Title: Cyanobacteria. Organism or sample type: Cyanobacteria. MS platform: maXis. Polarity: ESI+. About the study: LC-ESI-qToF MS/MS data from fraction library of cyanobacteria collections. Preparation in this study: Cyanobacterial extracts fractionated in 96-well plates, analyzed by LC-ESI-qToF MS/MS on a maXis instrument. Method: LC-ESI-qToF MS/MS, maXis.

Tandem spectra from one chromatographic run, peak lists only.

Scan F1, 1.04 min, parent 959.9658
Mz = [959.9680, 806.5847, 800.1311, 360.0325, 420.3648, 738.1555, 555.7514, 752.2275, 573.0856, 957.9894, 179.0214, 646.5566, 958.2136, 917.8191]
height = [100, 4, 3, 3, 3, 3, 3, 3, 3, 3, 3, 3, 3, 3]

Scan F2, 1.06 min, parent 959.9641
Mz = [959.9632, 745.0440, 477.8248, 957.9778, 804.6974, 781.7319, 807.0874, 718.7363, 821.5248, 140.0692, 928.7649, 777.6582, 836.6083, 839.1605]
height = [100, 6, 5, 5, 5, 5, 5, 4, 4, 4, 4, 4, 4, 4]

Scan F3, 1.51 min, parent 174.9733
Mz = [116.0046, 107.0001, 146.0065, 97.9947, 136.9997, 174.9703, 125.0079, 108.0006, 156.9625, 98.9930, 138.9512, 134.9797, 148.0036, 127.8716]
height = [100, 60, 57, 41, 37, 20, 15, 14, 13, 11, 11, 9, 9, 8]

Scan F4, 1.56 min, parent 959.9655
Mz = [959.9659, 957.9885, 741.1318, 220.9437, 855.9813, 188.0235, 481.8007, 861.1074, 594.6782, 844.2069, 722.8611, 788.8372, 424.8857, 788.6639]
height = [100, 7, 7, 6, 6, 6, 6, 6, 6, 5, 5, 5, 5, 5]

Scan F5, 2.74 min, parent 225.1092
Mz = [225.1097, 207.0977, 223.0873, 133.1029, 184.9671, 179.1446, 186.0881, 156.0424, 134.9452, 149.0588, 181.9974, 137.0562, 149.0952, 177.0083]
height = [100, 27, 15, 11, 10, 9, 9, 8, 7, 7, 7, 7, 7, 7]

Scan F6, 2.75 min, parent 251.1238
Mz = [251.1266, 249.1468, 234.9380, 171.0509, 121.1036, 190.0348, 227.0681, 245.1050, 147.0463, 170.0891, 215.1072, 227.9808, 94.8897, 191.0624]
height = [100, 22, 22, 16, 12, 12, 12, 12, 12, 11, 11, 11, 11, 11]

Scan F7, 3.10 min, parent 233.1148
Mz = [233.1157, 231.1377, 109.0632, 214.0489, 164.0601, 111.0866, 180.0535, 194.0951, 159.1221, 187.0587, 158.0353, 207.0896, 212.9700, 143.0338]
height = [100, 10, 9, 9, 9, 8, 8, 8, 8, 8, 7, 7, 7, 7]

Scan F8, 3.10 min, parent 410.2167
Mz = [410.2176, 408.1996, 407.2079, 271.1407, 331.1472, 332.1526, 338.9485, 123.0829, 260.0912, 355.3795, 378.1130, 121.0664, 408.1528, 105.0701]
height = [100, 15, 7, 5, 5, 4, 4, 4, 4, 4, 4, 4, 4, 4]

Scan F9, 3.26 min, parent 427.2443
Mz = [247.1311, 248.1313, 203.1053, 245.1062, 425.2087, 251.1293, 424.2128, 265.1411, 204.1077, 135.1289, 367.0677, 192.1478, 391.7050, 181.1189]
height = [100, 25, 20, 16, 13, 11, 9, 8, 8, 7, 6, 6, 5, 5]

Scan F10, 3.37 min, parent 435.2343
Mz = [435.2337, 255.1373, 433.2135, 259.1322, 257.1479, 203.1030, 346.1203, 386.3779, 179.1144, 315.2026, 207.0971, 385.8421, 391.1876, 398.9787]
height = [100, 17, 15, 11, 10, 10, 9, 8, 8, 8, 8, 8, 8, 8]

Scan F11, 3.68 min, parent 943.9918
Mz = [943.9980, 766.8115, 139.1167, 760.6565, 291.0948, 486.2055, 664.7545, 389.2273, 762.9803, 796.6095, 742.7635, 93.0337, 313.1808, 713.0376]
height = [100, 22, 11, 11, 10, 10, 10, 10, 10, 10, 9, 9, 9, 9]

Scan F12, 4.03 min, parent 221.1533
Mz = [221.1544, 219.1727, 161.1312, 191.1403, 134.9613, 162.1333, 179.9625, 135.0835, 151.0752, 162.9743, 133.1006, 80.9898, 198.0066, 185.1404]
height = [100, 47, 18, 14, 9, 9, 9, 8, 8, 8, 7, 7, 7, 6]

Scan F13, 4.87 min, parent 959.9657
Mz = [959.9747, 631.6024, 742.7528, 275.0859, 323.2103, 900.3611, 736.2957, 783.3796, 797.1210, 762.1505, 317.1595, 701.7729, 771.9680, 685.8618]
height = [100, 9, 8, 8, 8, 7, 7, 7, 7, 7, 7, 7, 7, 7]

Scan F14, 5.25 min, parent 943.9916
Mz = [943.9921, 869.8607, 577.0510, 741.8088, 811.8148, 866.3011, 515.3220, 640.7335, 854.6594, 413.2855, 723.8885, 462.9794, 804.4255, 712.7239]
height = [100, 9, 9, 9, 9, 9, 8, 8, 8, 8, 8, 8, 8, 7]

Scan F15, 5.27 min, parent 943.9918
Mz = [943.9915, 716.8212, 503.2978, 882.7579, 555.2532, 724.1831, 906.2109, 240.0767, 844.2295, 204.0550, 388.1442, 805.6623, 871.1820, 226.9601]
height = [100, 11, 8, 8, 8, 8, 8, 8, 7, 7, 7, 7, 7, 7]

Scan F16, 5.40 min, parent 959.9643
Mz = [959.9666, 850.9458, 870.8182, 877.8275, 931.3806, 355.0418, 517.2171, 713.7874, 413.2534, 957.4117, 684.8405, 856.8898, 916.2449, 425.2713]
height = [100, 10, 8, 8, 8, 7, 7, 7, 7, 7, 7, 7, 7, 7]

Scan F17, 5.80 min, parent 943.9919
Mz = [943.9933, 724.2162, 849.6772, 455.0571, 116.0519, 263.1561, 719.1954, 889.0919, 865.1369, 472.2809, 811.8896, 839.8816, 301.2058, 481.2551]
height = [100, 11, 9, 9, 9, 9, 9, 8, 8, 8, 8, 8, 8, 8]

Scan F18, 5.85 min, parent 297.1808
Mz = [297.1827, 158.9648, 257.2410, 109.0798, 173.1214, 255.9191, 279.2078, 129.0153, 226.9452, 275.2509, 233.1973, 277.0304, 215.1452, 267.2365]
height = [100, 8, 7, 6, 6, 5, 5, 5, 5, 5, 5, 5, 5, 5]

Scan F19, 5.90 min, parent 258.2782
Mz = [258.2784, 256.3016, 256.2690, 176.1224, 193.0816, 158.9298, 220.1132, 175.0780, 239.1851, 248.1402, 105.0701, 110.9545, 140.1163, 142.9886]
height = [100, 13, 11, 7, 6, 5, 5, 5, 4, 4, 4, 4, 4, 4]

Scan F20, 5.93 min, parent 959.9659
Mz = [959.9646, 226.9424, 945.3434, 484.9825, 800.8293, 926.7164, 536.2516, 658.8467, 878.6542, 883.8833, 877.3155, 473.1595, 770.7472, 868.1489]
height = [100, 11, 10, 10, 10, 10, 9, 9, 9, 9, 9, 8, 8, 8]

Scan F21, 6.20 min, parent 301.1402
Mz = [301.1428, 299.1974, 299.2268, 253.0263, 176.0138, 217.0965, 214.1097, 248.9461, 259.1575, 270.9287, 258.2739, 299.1628, 215.1419, 299.0949]
height = [100, 10, 8, 8, 7, 7, 7, 7, 7, 7, 7, 7, 6, 6]

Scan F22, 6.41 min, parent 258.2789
Mz = [258.2782, 256.2966, 201.1300, 225.1316, 174.1178, 239.1721, 97.0991, 111.1133, 256.2627, 236.1608, 240.2648, 121.1079, 144.0256, 200.1531]
height = [100, 22, 9, 8, 8, 7, 7, 7, 7, 7, 6, 6, 6, 6]

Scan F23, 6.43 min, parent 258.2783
Mz = [258.2798, 256.3008, 201.1267, 233.0877, 256.2639, 123.1203, 236.9442, 159.9776, 232.9237, 173.1371, 190.0621, 199.1519, 217.1171, 165.1186]
height = [100, 20, 9, 9, 8, 8, 7, 7, 7, 6, 6, 6, 6, 6]

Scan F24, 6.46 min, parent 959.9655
Mz = [959.9676, 897.1745, 495.2262, 958.0016, 682.1235, 379.2941, 620.1994, 903.2357, 886.7128, 286.0974, 596.1349, 755.3083, 819.6085, 877.4616]
height = [100, 12, 10, 10, 9, 8, 8, 8, 8, 8, 8, 8, 8, 8]

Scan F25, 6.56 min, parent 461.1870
Mz = [461.1852, 227.0723, 412.8652, 459.2456, 324.8837, 351.2456, 237.1439, 419.0108, 283.0189, 152.0186, 454.9169, 337.1700, 135.0481, 199.0932]
height = [100, 20, 16, 15, 13, 13, 13, 13, 12, 12, 12, 12, 11, 11]

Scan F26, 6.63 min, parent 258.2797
Mz = [258.2790, 256.2626, 215.1423, 189.1621, 135.1221, 201.1896, 216.9092, 159.9803, 185.1404, 220.9585, 240.2835, 239.2511, 147.1187, 103.0741]
height = [100, 18, 12, 11, 8, 8, 8, 7, 7, 7, 7, 7, 7, 7]

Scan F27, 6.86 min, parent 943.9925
Mz = [943.9924, 472.9514, 589.7669, 760.9424, 203.0698, 819.8882, 712.8839, 875.8711, 806.7197, 845.1616, 196.0717, 303.1675, 322.1200, 446.1928]
height = [100, 11, 11, 11, 10, 10, 9, 9, 9, 9, 9, 9, 9, 9]

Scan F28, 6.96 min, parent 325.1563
Mz = [325.1570, 300.0872, 221.1150, 282.0769, 323.0896, 286.3090, 258.1687, 156.1418, 285.2038, 149.1049, 119.0882, 323.1407, 104.0605, 177.1619]
height = [100, 12, 8, 6, 5, 5, 4, 4, 4, 4, 4, 4, 4, 4]

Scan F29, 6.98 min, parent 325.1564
Mz = [325.1565, 180.0696, 323.2094, 300.0802, 231.9527, 159.0702, 282.0769, 286.3072, 171.0659, 141.9562, 309.1712, 141.0908, 301.0949, 235.7878]
height = [100, 3, 3, 2, 1, 1, 1, 1, 1, 1, 1, 1, 1, 1]

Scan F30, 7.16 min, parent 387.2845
Mz = [387.2866, 385.2917, 234.0897, 309.1956, 341.1222, 342.1159, 105.8773, 385.2311, 319.0869, 339.1900, 214.1157, 195.7678, 359.1675, 338.8748]
height = [100, 13, 13, 8, 7, 7, 6, 6, 6, 6, 6, 5, 5, 5]
